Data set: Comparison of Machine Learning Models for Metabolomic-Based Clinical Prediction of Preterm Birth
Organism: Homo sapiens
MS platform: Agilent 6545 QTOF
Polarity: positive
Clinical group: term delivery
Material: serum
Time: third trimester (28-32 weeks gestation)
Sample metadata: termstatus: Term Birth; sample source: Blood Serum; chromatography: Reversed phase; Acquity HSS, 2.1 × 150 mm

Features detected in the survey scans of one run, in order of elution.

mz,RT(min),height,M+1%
582.352,5.86,6.3e2,-
327.143,5.86,5.9e2,-
220.086,5.86,5.2e2,-
205.083,5.86,3.2e3,-
276.084,5.86,1.9e3,-
203.065,5.86,1.0e3,-
456.141,5.86,7.0e2,-
375.235,5.88,4.0e3,14
581.350,5.88,2.9e3,-
161.065,5.88,1.4e3,-
336.087,5.88,5.5e2,-
237.110,5.88,1.6e3,-
283.151,5.89,2.2e3,-
329.193,5.89,2.4e3,16
196.131,5.89,9.7e2,-
274.658,5.90,1.6e3,-
173.054,5.90,5.9e2,-
404.195,5.90,8.0e2,-
86.518,5.90,6.5e2,-
179.083,5.90,5.9e2,-
179.599,5.91,1.3e3,30
290.044,5.91,8.9e2,-
129.091,5.91,8.3e2,-
105.051,5.91,7.6e2,-
295.171,5.91,6.8e2,-
125.096,5.91,5.5e2,-
445.221,5.91,5.4e2,-
207.099,5.91,3.9e3,10
172.028,5.91,2.1e3,-
219.097,5.91,7.2e2,-
156.138,5.92,1.0e3,-
363.271,5.92,6.4e2,-
181.123,5.92,6.0e2,-
251.125,5.93,1.9e3,15
355.126,5.93,1.6e3,-
136.056,5.93,1.1e3,-
156.068,5.93,6.0e2,-
229.141,5.93,2.2e3,-
551.302,5.93,6.4e2,-
179.105,5.94,1.4e3,-
301.118,5.94,7.6e2,-
279.156,5.95,2.0e3,-
273.167,5.95,1.7e3,-
374.214,5.95,1.5e3,-
464.190,5.95,6.2e2,-
152.016,5.96,1.2e3,-
211.094,5.96,6.0e2,-
223.130,5.97,2.8e3,-
625.375,5.97,1.8e3,-
293.135,5.97,1.4e3,-
169.086,5.97,1.3e3,-
223.094,5.97,1.2e3,-
195.099,5.97,1.0e3,-
261.109,5.98,8.4e2,-
209.078,5.99,1.3e3,-
333.144,5.99,3.4e3,17
287.183,5.99,2.3e3,-
231.060,5.99,5.5e2,-
139.112,6.00,5.7e2,-
144.138,6.00,2.0e3,-
310.201,6.01,6.4e2,-
224.127,6.01,7.4e2,-
669.401,6.02,9.5e2,-
346.195,6.02,7.8e2,-
295.151,6.02,1.8e3,-
288.216,6.02,1.3e3,-
280.018,6.04,1.3e3,-
149.024,6.04,1.4e3,-
257.136,6.05,7.0e2,-
458.331,6.05,6.0e2,-
203.104,6.05,2.2e3,-
261.106,6.07,1.4e3,-
247.153,6.07,9.6e2,-
177.148,6.07,1.4e3,-
128.564,6.07,5.6e2,-
108.052,6.07,5.5e2,-
198.149,6.07,5.4e2,-
309.130,6.08,1.4e3,-
713.427,6.08,5.7e2,-
142.122,6.09,7.9e2,-
229.144,6.09,3.6e3,13
163.568,6.09,7.5e2,-
317.193,6.10,9.6e2,-
291.118,6.10,1.1e3,-
236.127,6.10,1.0e3,-
368.209,6.10,9.2e2,-
251.125,6.11,3.2e3,11
265.104,6.11,5.9e2,-
502.357,6.11,5.7e2,-
244.026,6.11,5.2e2,-
239.162,6.11,2.0e3,-
253.105,6.11,1.1e3,-
222.045,6.12,5.3e2,-
319.115,6.12,6.3e2,-
283.151,6.13,4.2e3,17
271.151,6.13,2.4e3,-
390.221,6.13,7.0e2,-
253.141,6.14,3.1e3,-
178.086,6.14,9.6e2,-
255.120,6.14,8.1e2,-
225.110,6.15,9.8e2,-
339.177,6.15,6.9e2,-
277.103,6.15,5.8e2,-
224.081,6.15,5.2e2,-
202.100,6.16,1.3e3,-
204.100,6.17,3.9e3,-
141.554,6.17,7.2e2,-
134.060,6.17,7.0e2,-
285.095,6.18,1.2e3,-
152.071,6.18,6.5e2,-
125.096,6.18,8.7e2,-
347.159,6.19,8.0e2,-
296.148,6.19,6.0e2,-
412.234,6.20,6.1e2,-
546.383,6.20,5.3e2,-
303.119,6.20,1.8e3,22
211.094,6.20,9.0e2,-
477.266,6.21,6.1e2,-
277.141,6.21,2.0e3,-
209.115,6.22,1.9e3,-
238.108,6.23,8.2e2,-
361.219,6.23,7.1e2,-
211.133,6.23,5.7e2,-
209.079,6.23,9.2e2,-
325.161,6.23,7.2e2,-
357.188,6.24,3.0e3,15
236.128,6.24,1.9e3,-
302.232,6.25,2.6e3,16
241.141,6.25,1.9e3,-
297.130,6.25,5.3e2,-
434.247,6.25,5.2e2,-
239.162,6.26,2.7e3,16
305.135,6.26,7.5e2,-
237.110,6.28,2.3e3,-
183.149,6.28,1.0e3,-
285.131,6.28,9.9e2,-
197.079,6.28,1.5e3,-
229.143,6.29,1.3e3,-
225.147,6.29,9.8e2,-
521.292,6.29,7.0e2,-
289.102,6.31,1.1e3,-
264.157,6.31,9.2e2,-
327.177,6.31,5.1e2,-
249.109,6.31,1.7e3,-
261.110,6.31,1.5e3,-
169.086,6.31,1.1e3,-
231.099,6.32,1.2e3,-
227.127,6.32,1.2e3,-
105.033,6.32,1.1e3,-
291.120,6.32,8.5e2,-
311.182,6.32,5.6e2,-
639.391,6.32,3.2e3,25
223.094,6.32,1.5e3,-
303.119,6.32,1.0e3,-
242.175,6.32,8.5e2,-
302.031,6.33,5.6e2,-
235.130,6.34,3.4e3,17
363.216,6.35,1.5e3,-
353.203,6.35,1.2e3,29
683.417,6.36,1.6e3,34
208.075,6.37,7.4e2,-
565.318,6.37,6.4e2,-
609.344,6.37,5.4e2,-
209.115,6.38,2.1e3,-
299.146,6.38,1.4e3,-
252.157,6.39,1.0e3,-
235.094,6.39,2.2e3,13
265.141,6.39,1.4e3,-
197.115,6.39,9.7e2,-
279.156,6.40,2.5e3,15
222.146,6.40,1.7e3,-
157.077,6.41,1.1e3,-
265.104,6.41,8.6e2,-
375.216,6.42,1.4e3,43
727.443,6.42,8.8e2,30
242.115,6.42,5.9e2,-
351.177,6.42,5.6e2,-
255.193,6.42,1.9e3,15
390.254,6.42,1.3e3,-
202.082,6.42,5.6e2,-
299.182,6.43,6.0e2,-
252.123,6.43,3.2e3,-
337.162,6.44,2.8e3,15
121.089,6.44,7.8e2,-
329.156,6.44,1.4e3,-
293.195,6.44,1.2e3,-
122.097,6.45,3.2e3,-
123.044,6.45,5.9e2,-
105.033,6.46,5.2e2,-
243.157,6.46,2.4e3,13
195.099,6.47,2.5e3,-
245.132,6.47,7.3e2,-
279.120,6.47,1.1e3,-
397.230,6.48,1.3e3,40
433.276,6.48,2.2e3,23
241.178,6.48,8.1e2,-
297.167,6.48,5.7e2,-
246.243,6.49,2.1e3,15
241.104,6.50,1.1e3,-
107.085,6.51,7.3e2,-
419.243,6.52,1.1e3,39
238.177,6.52,8.5e2,-
339.177,6.52,8.1e2,-
214.144,6.52,7.8e2,-
267.157,6.52,7.4e2,-
309.130,6.52,5.2e2,-
302.031,6.53,1.5e3,-
304.028,6.53,1.0e3,-
441.256,6.53,9.3e2,-
61.007,6.53,7.8e2,-
159.117,6.53,5.1e2,-
477.302,6.54,3.5e3,22
219.174,6.54,1.0e3,-
287.183,6.54,8.3e2,-
314.232,6.54,6.4e2,-
192.107,6.54,5.6e2,-
403.229,6.54,5.3e2,-
124.551,6.54,5.2e2,-
193.120,6.56,2.3e3,-
432.256,6.56,2.0e3,-
329.193,6.56,6.1e2,-
297.130,6.57,2.2e3,12
291.120,6.57,8.5e2,-
294.168,6.57,7.2e2,-
219.099,6.58,1.1e3,-
227.104,6.58,8.4e2,-
253.141,6.58,4.0e3,11
267.120,6.58,3.3e3,13
81.521,6.58,7.3e2,-
463.270,6.58,6.3e2,-
122.096,6.59,2.3e3,-
144.139,6.60,2.4e3,-
236.162,6.60,5.2e2,-
263.125,6.61,2.6e3,-
311.109,6.61,1.0e3,-
211.133,6.61,6.3e2,-
241.141,6.61,6.2e2,-
208.133,6.61,6.1e2,-
261.169,6.62,6.5e2,-
160.112,6.62,5.1e2,-
285.166,6.62,2.3e3,14
305.134,6.62,7.9e2,-
387.235,6.63,1.9e3,21
263.161,6.63,3.3e3,-
331.209,6.63,1.5e3,-
243.159,6.63,1.3e3,-
170.575,6.63,6.4e2,-
214.144,6.64,1.2e3,-
156.139,6.64,7.0e2,-
178.122,6.64,6.2e2,-
285.131,6.65,3.5e3,11
109.101,6.68,2.3e3,-
401.167,6.68,2.2e3,19
227.126,6.68,1.7e3,-
289.096,6.68,1.2e3,-
131.002,6.68,6.8e2,-
142.563,6.68,1.5e3,-
113.096,6.68,5.7e2,-
653.407,6.70,3.3e3,-
205.084,6.70,9.7e2,-
183.102,6.70,3.0e3,-
327.177,6.70,1.3e3,-
170.154,6.70,1.2e3,-
90.008,6.70,6.0e2,-
375.235,6.71,1.9e3,18
271.115,6.73,2.8e3,12
697.433,6.74,1.9e3,30
360.211,6.74,1.5e3,41
654.410,6.74,9.3e2,-
265.177,6.74,8.3e2,-
253.177,6.75,6.6e2,-
301.161,6.75,7.1e2,-
269.136,6.76,1.6e3,-
208.133,6.76,1.1e3,-
741.459,6.76,1.1e3,-
148.562,6.76,5.8e2,-
297.130,6.77,2.2e3,-
199.132,6.77,5.6e2,-
261.109,6.78,3.0e3,14
382.225,6.78,2.3e3,38
785.484,6.78,5.6e2,-
404.238,6.79,2.1e3,43
241.151,6.79,1.0e3,-
257.172,6.79,9.7e2,-
177.089,6.79,8.8e2,-
356.218,6.79,5.6e2,-
334.237,6.79,3.1e3,17
226.974,6.79,1.2e3,-
419.260,6.79,1.1e3,-
112.060,6.80,8.1e2,-
393.246,6.80,6.1e2,-
193.120,6.80,1.6e3,-
251.125,6.80,1.5e3,-
267.120,6.81,2.0e3,-
173.165,6.81,5.9e2,-
231.099,6.82,1.7e3,-
323.182,6.82,7.9e2,-
210.146,6.83,3.1e3,-
426.250,6.83,2.0e3,-
123.081,6.83,1.9e3,-
213.112,6.83,7.9e2,-
345.187,6.83,6.3e2,-
188.165,6.83,1.3e3,-
217.081,6.83,1.0e3,-
234.111,6.83,5.7e2,-
235.094,6.83,5.4e2,-
126.549,6.84,1.1e3,-
339.177,6.84,7.2e2,-
155.107,6.84,6.2e2,-
426.752,6.84,8.1e2,-
219.175,6.86,1.5e3,-
463.286,6.86,7.4e2,-
448.264,6.86,1.7e3,-
470.277,6.88,1.3e3,-
448.765,6.88,7.8e2,-
205.120,6.89,4.2e3,9
315.177,6.89,3.6e3,11
264.158,6.89,1.2e3,-
389.213,6.89,9.5e2,-
369.141,6.90,1.1e3,-
323.145,6.90,7.6e2,-
259.054,6.91,9.8e2,-
514.303,6.91,6.7e2,-
470.778,6.91,6.2e2,-
319.118,6.91,8.5e2,-
447.272,6.91,8.5e2,-
180.138,6.91,6.2e2,-
223.130,6.91,5.9e2,-
301.198,6.92,3.4e3,16
230.175,6.92,3.1e3,16
271.151,6.92,2.3e3,14
125.096,6.92,8.4e2,-
219.097,6.92,7.5e2,-
289.140,6.92,6.8e2,-
185.117,6.92,2.7e3,-
241.075,6.92,1.6e3,-
157.122,6.92,9.7e2,-
142.056,6.92,7.2e2,-
202.120,6.92,6.8e2,-
132.549,6.92,6.4e2,-
492.289,6.93,9.1e2,54
137.096,6.93,7.7e2,-
146.565,6.93,5.6e2,-
449.211,6.93,5.6e2,-
298.073,6.93,5.5e2,-
251.104,6.93,5.2e2,-
141.554,6.94,3.3e3,-
212.020,6.94,1.7e3,-
203.128,6.94,5.2e2,-
244.190,6.94,2.1e3,18
291.120,6.94,1.0e3,-
226.180,6.95,2.5e3,-
219.138,6.95,6.4e2,-
433.240,6.96,6.9e2,-
139.112,6.97,5.6e2,-
158.154,6.97,1.7e3,-
279.039,6.97,1.6e3,-
423.198,6.97,1.3e3,-
279.120,6.98,1.4e3,-
256.130,6.98,7.7e2,-
193.120,6.99,1.1e3,-
313.161,6.99,1.1e3,-
328.247,6.99,9.2e2,-
316.247,7.00,3.3e3,17
128.951,7.00,1.2e3,-
263.130,7.00,5.5e2,-
265.104,7.00,9.0e2,-
167.107,7.00,6.5e2,-
169.086,7.01,1.9e3,-
337.161,7.01,7.0e2,-
151.148,7.01,6.7e2,-
121.101,7.01,6.3e2,-
259.130,7.02,8.7e2,-
186.956,7.02,8.1e2,-
209.151,7.02,1.3e3,-
123.116,7.02,6.4e2,-
283.151,7.04,1.4e3,-
265.141,7.05,1.6e3,-
337.198,7.05,6.2e2,-
123.091,7.05,6.1e2,-
113.963,7.05,2.2e3,-
281.171,7.05,6.5e2,-
241.142,7.05,5.3e2,-
132.004,7.06,1.3e3,-
211.133,7.06,7.2e2,-
107.966,7.06,5.2e2,-
68.993,7.06,3.3e3,-
535.344,7.06,1.7e3,27
221.115,7.06,6.2e2,-
249.146,7.07,1.8e3,17
269.172,7.07,8.4e2,-
442.336,7.07,6.5e2,-
313.198,7.07,1.2e3,-
292.190,7.07,6.0e2,-
381.187,7.07,6.0e2,-
448.296,7.08,2.0e3,-
292.152,7.08,1.2e3,-
236.162,7.08,9.5e2,-
580.373,7.08,6.2e2,-
291.120,7.08,2.9e3,15
